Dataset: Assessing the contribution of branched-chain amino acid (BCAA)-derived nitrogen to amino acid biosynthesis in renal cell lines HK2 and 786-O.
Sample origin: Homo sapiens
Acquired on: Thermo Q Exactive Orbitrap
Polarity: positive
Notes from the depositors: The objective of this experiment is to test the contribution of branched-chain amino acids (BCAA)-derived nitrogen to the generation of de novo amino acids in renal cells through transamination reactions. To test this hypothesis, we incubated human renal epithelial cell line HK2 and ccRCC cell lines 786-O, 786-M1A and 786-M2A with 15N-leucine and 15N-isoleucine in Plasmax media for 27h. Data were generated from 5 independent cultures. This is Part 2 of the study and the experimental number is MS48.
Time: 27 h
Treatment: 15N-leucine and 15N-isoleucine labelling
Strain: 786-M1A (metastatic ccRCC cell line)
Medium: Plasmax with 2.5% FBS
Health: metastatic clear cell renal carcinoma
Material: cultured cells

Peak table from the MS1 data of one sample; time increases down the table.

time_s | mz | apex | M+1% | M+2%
1048 | 186.956 | 4.7e5 | - | -
1048 | 448.849 | 4.3e5 | - | -
1048 | 707.809 | 4.2e5 | - | -
1048 | 667.790 | 3.7e5 | - | -
1048 | 611.867 | 3.5e5 | - | -
1048 | 168.938 | 3.5e5 | - | -
1048 | 211.951 | 3.2e5 | - | -
1048 | 480.821 | 3.0e5 | - | -
1048 | 541.818 | 2.8e5 | - | -
1048 | 718.801 | 2.7e5 | - | -
1048 | 559.854 | 2.6e5 | - | -
1048 | 243.119 | 2.2e5 | - | -
1048 | 169.005 | 1.0e5 | - | -
1048 | 605.791 | 8.8e4 | - | -
1049 | 727.819 | 6.4e5 | - | -
1049 | 742.755 | 5.7e5 | - | -
1049 | 612.836 | 5.5e5 | - | -
1049 | 663.846 | 3.8e5 | - | -
1049 | 350.229 | 3.8e5 | - | -
1049 | 634.818 | 3.7e5 | - | -
1049 | 316.920 | 3.4e5 | - | -
1049 | 561.827 | 3.3e5 | - | -
1049 | 603.818 | 3.2e5 | - | -
1049 | 645.809 | 3.1e5 | - | -
1049 | 687.799 | 2.8e5 | - | -
1049 | 142.966 | 2.8e5 | - | -
1049 | 539.845 | 2.8e5 | - | -
1049 | 586.785 | 2.5e5 | - | -
1049 | 349.195 | 2.1e5 | - | -
1049 | 213.939 | 2.0e5 | - | -
1049 | 644.338 | 1.1e5 | - | -
1049 | 84.963 | 8.6e4 | - | -
1050 | 643.836 | 9.2e5 | - | -
1050 | 696.819 | 7.1e5 | - | -
1050 | 674.837 | 7.0e5 | - | -
1050 | 581.837 | 5.6e5 | - | -
1050 | 698.764 | 5.3e5 | - | -
1050 | 601.846 | 4.9e5 | - | -
1050 | 292.920 | 4.2e5 | - | -
1050 | 226.936 | 3.5e5 | - | -
